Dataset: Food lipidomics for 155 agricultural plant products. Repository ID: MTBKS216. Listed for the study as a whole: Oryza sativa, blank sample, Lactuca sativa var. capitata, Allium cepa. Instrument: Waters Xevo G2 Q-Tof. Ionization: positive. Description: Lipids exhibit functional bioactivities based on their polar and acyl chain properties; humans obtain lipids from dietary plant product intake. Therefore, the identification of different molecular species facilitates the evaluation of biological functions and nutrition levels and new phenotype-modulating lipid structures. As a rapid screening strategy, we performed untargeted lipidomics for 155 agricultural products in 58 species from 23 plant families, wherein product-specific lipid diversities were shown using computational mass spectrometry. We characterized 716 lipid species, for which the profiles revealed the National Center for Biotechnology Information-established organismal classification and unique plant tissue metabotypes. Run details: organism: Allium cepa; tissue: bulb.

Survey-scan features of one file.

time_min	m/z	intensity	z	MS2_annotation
8.79	855.739	1.3e3	1
8.80	850.784	1.8e4	1
8.81	891.813	3.3e3	1
8.86	876.795	2.8e4	1	TG 52:2, C55H102O6 [M+NH4]+
8.86	917.824	3.8e3	1
8.88	881.749	1.9e3	1
8.92	902.813	1.2e4	-	TG 54:3, C57H104O6 [M+NH4]+
8.92	904.818	2.5e3	-
8.95	903.815	7.4e3	-
8.95	944.844	2.0e3	-
8.98	943.837	2.0e3	-
9.00	930.832	1.4e3	-
9.01	928.827	5.1e3	1
9.01	970.851	2.0e3	-
9.02	864.795	1.1e3	-
9.04	391.285	1.6e3	-
9.05	864.802	1.1e3	-
9.06	149.026	9.9e2	-
9.09	890.804	1.3e3	-
9.09	147.934	1.3e3	-
9.10	409.387	1.0e3	-
9.13	170.132	1.3e3	-
9.26	149.934	1.7e3	-
9.28	170.130	1.0e3	-
9.29	878.810	1.5e3	-
9.30	188.960	1.3e3	-
9.32	904.826	2.2e3	-
9.34	942.846	1.0e3	-
9.34	905.833	1.5e3	-
9.38	398.386	2.4e3	-
9.39	397.383	5.7e3	-
9.40	694.647	5.8e3	1
9.43	149.025	1.2e3	-
9.43	188.961	1.0e3	-
9.44	190.958	1.0e3	-
9.45	930.843	3.8e3	1
9.48	694.663	1.0e3	-
9.52	190.958	1.0e3	-
9.53	708.649	1.0e3	-
9.53	409.384	2.5e3	1
9.53	188.958	9.8e2	-
9.56	957.873	2.0e3	-
9.59	956.863	4.2e3	1
9.59	170.130	1.1e3	-
9.60	997.900	1.0e3	1
9.64	190.960	1.3e3	-
9.66	188.956	9.9e2	-
9.67	170.129	1.0e3	-
9.72	170.132	1.0e3	-
9.74	149.024	1.1e3	-
9.78	149.932	9.7e2	-
9.81	170.131	1.1e3	-
9.81	391.284	2.1e3	-
9.81	188.960	1.2e3	-
9.84	170.128	9.9e2	1
9.85	397.382	2.1e3	-
9.85	970.877	1.0e3	-
9.87	932.862	1.4e3	-
9.88	170.134	1.1e3	-
9.90	1056.986	1.2e3	1
9.92	959.882	2.8e3	1
9.93	999.910	9.7e2	-
9.94	958.880	4.0e3	-
9.94	170.131	1.5e3	-
9.96	999.893	1.0e3	-
9.98	391.288	1.6e3	-
10.01	147.933	1.4e3	-
10.01	149.025	1.1e3	-
10.08	1058.992	1.8e3	1
10.08	984.895	3.0e3	1
10.09	188.961	1.0e3	-
10.10	986.901	1.0e3	-
10.21	972.893	1.7e3	-
10.22	190.959	1.1e3	-
10.22	149.933	1.1e3	-
10.23	188.960	1.3e3	-
10.26	149.023	1.2e3	-
10.30	391.284	2.0e3	-
10.32	147.931	1.3e3	-
10.43	170.129	1.3e3	-
10.44	986.913	2.7e3	1
10.44	129.098	1.2e3	-
10.50	391.282	1.8e3	-
10.52	1126.062	1.9e3	-
10.53	147.934	1.0e3	-
10.53	391.290	1.7e3	-
10.56	1125.049	4.1e3	1
10.61	391.287	1.3e3	-
10.62	147.931	1.2e3	-
10.64	688.483	1.0e3	-
10.67	149.931	1.3e3	-
10.69	1215.944	1.2e3	-
10.70	1127.066	2.8e3	-
10.72	391.289	1.7e3	-
10.72	1217.935	1.3e3	-
10.73	147.933	1.1e3	-
10.73	1129.071	1.0e3	-
10.80	170.132	1.1e3	-
10.87	170.129	1.1e3	-
10.90	149.023	1.1e3	-
10.91	391.282	1.6e3	-
10.94	147.932	1.2e3	-
10.94	391.286	1.7e3	-
10.95	149.932	9.8e2	-
11.15	149.933	1.2e3	-
11.20	149.023	1.1e3	-
11.22	1194.113	3.1e3	-
11.22	1195.133	1.1e3	-
11.24	1193.111	2.8e3	-
11.25	188.959	1.1e3	-
11.31	149.024	1.1e3	-
11.38	1195.130	1.1e3	-
11.38	190.960	1.1e3	-
11.39	1196.127	1.6e3	1
11.41	170.130	1.4e3	-
11.43	391.284	1.9e3	-
11.52	147.933	1.1e3	-
11.57	190.959	1.2e3	-
11.61	188.960	1.0e3	-
11.63	149.024	1.3e3	-
11.77	188.959	1.0e3	-
11.88	391.285	2.4e3	-
11.89	147.929	1.1e3	-
11.92	149.026	9.9e2	-
11.94	170.131	1.0e3	-
11.97	392.287	1.0e3	-
12.01	147.933	1.0e3	-
12.04	149.025	9.9e2	-
12.14	170.130	1.2e3	1
12.21	391.280	2.0e3	-
12.21	170.131	1.3e3	-
12.28	147.933	1.1e3	-
12.33	170.130	1.6e3	-
12.37	188.959	1.3e3	-
12.39	391.284	1.9e3	-
12.46	170.128	1.2e3	-
12.49	147.932	1.3e3	-
12.52	149.932	1.2e3	-
12.54	188.960	1.0e3	-
12.55	149.024	1.0e3	-
12.66	190.957	1.5e3	-
12.66	391.281	1.0e3	-
12.70	188.959	1.1e3	-
12.74	170.130	1.3e3	-
12.94	188.960	9.9e2	-
13.06	149.932	9.8e2	-
13.31	146.981	2.3e3	1
13.31	144.983	5.0e3	-
13.32	188.958	9.8e2	-
13.45	149.932	1.2e3	-
13.51	188.958	1.1e3	-
13.71	146.978	1.4e3	-
13.76	190.960	9.7e2	-
14.29	147.933	1.1e3	-
14.40	147.931	1.1e3	-
